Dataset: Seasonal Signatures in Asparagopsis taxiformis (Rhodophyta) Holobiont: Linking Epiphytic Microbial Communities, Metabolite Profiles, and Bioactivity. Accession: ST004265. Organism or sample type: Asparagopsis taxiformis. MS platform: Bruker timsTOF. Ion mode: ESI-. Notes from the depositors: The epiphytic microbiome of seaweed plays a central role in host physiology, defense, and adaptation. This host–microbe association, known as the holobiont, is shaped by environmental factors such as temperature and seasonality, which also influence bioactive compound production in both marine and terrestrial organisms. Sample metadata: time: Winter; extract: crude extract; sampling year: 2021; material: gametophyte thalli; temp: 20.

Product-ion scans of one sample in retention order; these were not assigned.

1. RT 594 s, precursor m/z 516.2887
456.2697 999
473.3856 807

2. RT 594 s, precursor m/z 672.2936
126.9043 699
282.2769 136
283.2780 170
284.2602 999
286.2676 143
468.2491 130
488.2479 140
512.2335 143
535.3519 136
611.3406 167

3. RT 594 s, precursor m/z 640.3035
115.0490 193
126.9060 525
161.1001 999
283.2616 510

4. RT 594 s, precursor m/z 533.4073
126.9050 163
425.2465 37
473.3497 38
473.3830 999
474.3868 355
475.3748 107
475.3911 90

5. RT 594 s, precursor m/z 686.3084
126.9061 270
283.2682 151
312.2879 999
313.2956 247
456.2689 285
476.2710 183
477.2871 151
496.2833 160
641.5684 450
642.5771 145

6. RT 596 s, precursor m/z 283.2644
283.2645 999

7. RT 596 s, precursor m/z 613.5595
283.2644 999
284.2680 184

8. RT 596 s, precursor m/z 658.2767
126.9050 999
312.2882 945

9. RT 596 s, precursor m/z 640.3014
126.9044 999
161.1008 700
283.2653 770
284.2691 348

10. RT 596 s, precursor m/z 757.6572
112.9860 61
283.2643 999
284.2686 163
473.3853 47

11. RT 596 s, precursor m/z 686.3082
126.9057 250
312.2913 999
313.2950 199
456.2723 106
476.2732 185
496.2849 192
516.2866 134
540.2731 113
641.5768 432
642.5770 104

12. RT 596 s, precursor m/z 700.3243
312.2904 999
313.2937 138
456.2716 67
476.2762 205
496.2799 61
497.2872 60
516.2869 123
540.2808 46
641.5729 229
642.5741 106

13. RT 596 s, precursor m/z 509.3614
126.9059 953
363.1817 999
424.1526 906

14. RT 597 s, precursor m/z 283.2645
283.2389 6
283.2643 999

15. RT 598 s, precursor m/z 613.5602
283.2646 999
284.2683 145

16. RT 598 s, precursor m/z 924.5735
283.2646 999
284.2673 134

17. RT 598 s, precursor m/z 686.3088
126.9061 107
298.2749 114
312.2911 999
313.2960 119
476.2749 294
496.2766 145
516.2899 149
545.6101 98
641.5723 453
642.5685 100

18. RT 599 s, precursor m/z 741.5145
126.9048 79
253.2214 66
363.2841 72
680.6279 77
741.5150 999

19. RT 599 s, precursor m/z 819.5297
126.9051 858
283.2641 328
819.5355 999

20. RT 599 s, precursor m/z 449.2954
363.1837 999
364.1830 247
433.2637 669
435.2592 156

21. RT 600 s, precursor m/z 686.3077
298.2717 136
312.2900 674
313.2952 328
382.2761 102
456.2704 194
496.2870 144
516.2890 181
641.5742 999
642.5640 231
642.5773 244

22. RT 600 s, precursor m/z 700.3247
264.9927 89
312.2919 999
313.2967 144
456.2712 179
476.2695 128
477.2727 93
496.2822 84
516.2854 185
641.5696 338
642.5784 122

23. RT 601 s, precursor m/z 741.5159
126.9058 106
157.0129 44
741.5162 999

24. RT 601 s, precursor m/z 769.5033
126.9049 999
152.9954 38
216.8301 39
255.2349 100
767.4622 45
767.4858 115
769.5013 337

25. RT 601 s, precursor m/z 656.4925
126.9054 170
312.2870 193
374.2380 229
656.4900 999

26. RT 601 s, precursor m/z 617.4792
283.2628 796
284.2701 346
363.1854 999
364.1876 528
531.3724 636
532.3747 540
601.4520 947
602.4542 597
617.4701 346
617.4843 307

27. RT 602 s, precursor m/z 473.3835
126.9037 209
219.0872 195
473.3808 999

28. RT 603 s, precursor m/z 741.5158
126.9055 164
255.2331 118
372.2105 124
677.4517 83
741.5165 999

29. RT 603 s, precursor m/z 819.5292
126.9038 245
819.5282 999

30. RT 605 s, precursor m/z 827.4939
126.9046 30
235.0798 34
247.1706 737
248.1734 98
301.2178 999
302.2209 186
483.2620 50
537.3079 84
538.3110 34

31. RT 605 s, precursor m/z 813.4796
247.1708 642
248.1754 102
253.0917 58
301.2169 999
302.2204 213
483.2604 67
537.3051 100
538.3075 50
795.5195 55
813.4855 54

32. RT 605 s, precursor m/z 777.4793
126.9054 39
247.1703 81
249.1868 999
250.1887 57
251.2034 120
485.2770 70
486.2747 40

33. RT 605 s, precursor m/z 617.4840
126.9058 194
285.2605 107
363.1859 999
531.3715 427
532.3738 398
533.3743 141
601.4524 395
602.4592 264
603.4517 109
617.4846 184

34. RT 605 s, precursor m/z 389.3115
126.8830 528
329.2906 999

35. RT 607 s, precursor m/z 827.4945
126.9053 41
235.0858 45
247.1703 732
248.1735 162
253.0931 58
301.2174 999
302.2205 201
483.2593 45
537.3077 132
538.3161 38

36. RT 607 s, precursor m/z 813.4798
126.9049 77
247.1011 42
247.1709 736
248.1746 81
301.2168 999
302.2209 94
537.3113 113
767.4827 65
768.4775 67
813.4848 134

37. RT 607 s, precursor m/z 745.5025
126.9053 241
253.2141 300
281.2483 57
745.5022 999

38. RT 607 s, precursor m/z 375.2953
329.2912 999

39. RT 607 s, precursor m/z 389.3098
329.2905 999

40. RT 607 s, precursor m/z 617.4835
126.9038 197
283.2621 172
363.1856 777
364.1853 191
531.3713 999
532.3795 194
601.4545 619
602.4558 470
615.4688 197
617.4821 307

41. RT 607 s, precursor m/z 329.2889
262.1626 32
283.2656 433
284.2694 139
311.2781 108
313.2589 71
329.2886 999

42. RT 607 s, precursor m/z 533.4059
126.9048 134
473.3426 35
473.3847 999
474.3853 367
475.3809 55
475.3886 54

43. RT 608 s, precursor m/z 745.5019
126.9047 536
253.2186 146
255.2328 68
281.2503 224
743.5183 71
745.5021 999

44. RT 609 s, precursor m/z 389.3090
329.2871 999

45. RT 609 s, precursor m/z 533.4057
126.9051 184
473.3855 999
474.3892 436
475.3869 87

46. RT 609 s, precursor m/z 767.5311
126.9048 983
225.0089 95
247.1683 167
255.2340 133
301.2141 117
701.5305 92
765.4831 999
767.5315 690

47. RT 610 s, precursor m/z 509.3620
126.9054 999
464.2677 868

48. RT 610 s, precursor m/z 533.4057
126.9054 117
473.3849 999
474.3882 322
475.3836 108

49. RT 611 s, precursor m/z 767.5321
126.9047 999
253.2122 79
255.2314 96
301.2178 75
529.2543 83
765.4836 417
767.5321 417

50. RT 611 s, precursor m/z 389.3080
329.2895 999

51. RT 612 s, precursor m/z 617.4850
283.2645 199
284.2677 142
363.1847 391
364.1861 197
531.3741 761
532.3720 280
601.4504 999
602.4545 314
603.4117 93
617.4841 217

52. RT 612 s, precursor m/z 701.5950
264.9808 97
312.2914 319
641.5747 999
642.5767 654
643.5734 167
665.5104 85

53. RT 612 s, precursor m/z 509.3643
509.2574 999

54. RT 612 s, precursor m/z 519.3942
459.3282 77
473.3845 999
474.3863 258
475.3927 105

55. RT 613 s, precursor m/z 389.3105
329.2921 999

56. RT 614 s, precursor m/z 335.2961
335.2951 999

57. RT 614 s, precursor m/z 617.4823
126.9057 200
363.1861 643
364.1883 292
365.1872 248
531.3735 807
532.3730 381
533.3749 150
601.4508 999
602.4507 479
617.4803 370

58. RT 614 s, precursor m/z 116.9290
116.9286 999

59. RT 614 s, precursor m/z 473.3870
457.3542 189
473.3846 999

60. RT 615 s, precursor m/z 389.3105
329.2877 999

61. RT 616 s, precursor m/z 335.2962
335.2954 999

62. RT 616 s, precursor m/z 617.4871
283.2649 90
284.2692 131
347.2295 92
363.1862 999
364.1858 269
531.3746 467
532.3711 242
601.4503 621
602.4529 517
617.4823 292

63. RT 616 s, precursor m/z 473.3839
219.0873 160
473.3837 999

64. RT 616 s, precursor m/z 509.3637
126.9054 999

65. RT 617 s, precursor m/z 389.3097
126.9053 427
329.2890 999

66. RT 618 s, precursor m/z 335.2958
129.0574 48
335.2948 999

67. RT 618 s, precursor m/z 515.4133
515.4144 999

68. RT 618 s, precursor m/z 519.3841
329.2896 59
473.3842 999
473.4161 53
474.3860 422
475.3892 102

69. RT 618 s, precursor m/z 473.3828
219.0863 131
310.2856 86
473.3837 999

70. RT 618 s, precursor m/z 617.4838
284.2651 110
285.2740 110
363.1843 999
364.1880 249
531.3724 590
532.3774 205
533.3699 99
601.4506 833
602.4546 525
617.4879 324

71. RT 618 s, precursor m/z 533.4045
126.9047 103
325.2548 31
387.2744 42
473.2961 38
473.3835 999
474.3867 453
475.3872 81

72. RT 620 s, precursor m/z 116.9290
100.9266 999
116.9274 546

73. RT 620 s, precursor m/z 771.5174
126.9049 999
277.2362 49
281.2485 44
297.2776 66
771.5142 312

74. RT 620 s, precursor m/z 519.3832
457.3525 43
473.3837 999
474.3882 300
475.3867 48

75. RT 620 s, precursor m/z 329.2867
283.2633 140
284.2621 27
284.2718 30
295.2472 25
311.2704 62
313.2538 62
329.2886 999

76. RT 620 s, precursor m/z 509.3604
433.2525 999

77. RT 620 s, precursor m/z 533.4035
126.9042 56
219.0857 45
473.3864 999
474.3857 382
475.3855 100

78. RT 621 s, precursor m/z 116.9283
100.9253 598
116.9268 999

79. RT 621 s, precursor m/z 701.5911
284.9932 50
312.2905 298
313.2939 92
641.5718 999
642.5765 533
643.5588 66
643.5768 189

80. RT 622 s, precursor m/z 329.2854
236.1044 24
283.2650 113
284.2667 23
311.2782 87
313.2551 99
329.2882 999

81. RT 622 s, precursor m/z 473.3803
219.0871 244
457.3557 196
473.3852 999

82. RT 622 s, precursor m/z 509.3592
126.9025 768
363.1834 999

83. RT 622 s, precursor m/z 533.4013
126.9051 90
473.3850 999
474.3831 223
475.3844 80

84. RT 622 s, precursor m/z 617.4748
126.9055 129
325.7256 85
363.1846 999
364.1897 172
531.3732 485
532.3746 340
601.4521 592
602.4507 368
603.4560 85
617.4754 233

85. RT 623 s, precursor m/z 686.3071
312.2841 143
312.2939 108
476.2762 119
641.5718 999
642.5749 312
642.5983 114

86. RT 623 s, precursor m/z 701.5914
126.9029 64
265.0014 65
312.2894 307
313.2946 80
473.3825 60
476.2753 65
516.2832 73
641.5737 999
642.5735 922
643.5745 305

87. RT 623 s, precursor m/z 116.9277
100.9269 370
116.9277 999

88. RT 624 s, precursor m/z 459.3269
459.3228 999

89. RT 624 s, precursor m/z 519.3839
459.3234 75
473.3852 999
474.3851 425
475.3860 80

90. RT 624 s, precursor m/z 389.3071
329.2895 999

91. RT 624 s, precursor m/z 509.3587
363.1832 999
449.3562 494

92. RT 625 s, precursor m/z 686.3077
172.9060 179
312.2893 304
313.2948 394
391.0200 143
641.5295 158
641.5744 999
642.5707 652

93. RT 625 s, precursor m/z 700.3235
284.9958 50
312.2910 308
313.2944 55
457.2715 39
476.2738 57
497.2799 40
516.2919 63
540.2653 61
641.5720 999
642.5729 222

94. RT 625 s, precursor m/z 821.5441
126.9046 246
253.1888 133
301.2135 145
819.5453 223
821.5430 999

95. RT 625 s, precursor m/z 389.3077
329.2897 999

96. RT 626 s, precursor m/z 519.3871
329.2931 47
459.3245 50
473.3850 999
474.3875 500
475.3919 173

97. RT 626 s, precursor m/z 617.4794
283.2656 232
284.2666 120
363.1850 999
364.1833 114
531.3699 626
532.3714 416
533.3785 227
601.4501 622
602.4514 410
617.4821 337

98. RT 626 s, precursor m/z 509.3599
433.2611 999

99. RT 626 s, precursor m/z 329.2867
267.1739 25
283.2657 119
284.2631 35
311.2781 99
312.2743 29
313.2578 107
329.2876 999

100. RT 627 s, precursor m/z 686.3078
126.9036 130
134.8929 235
312.2908 373
313.2932 181
391.0141 108
476.2774 138
641.5757 999
642.5756 259
684.4884 216
684.5242 224
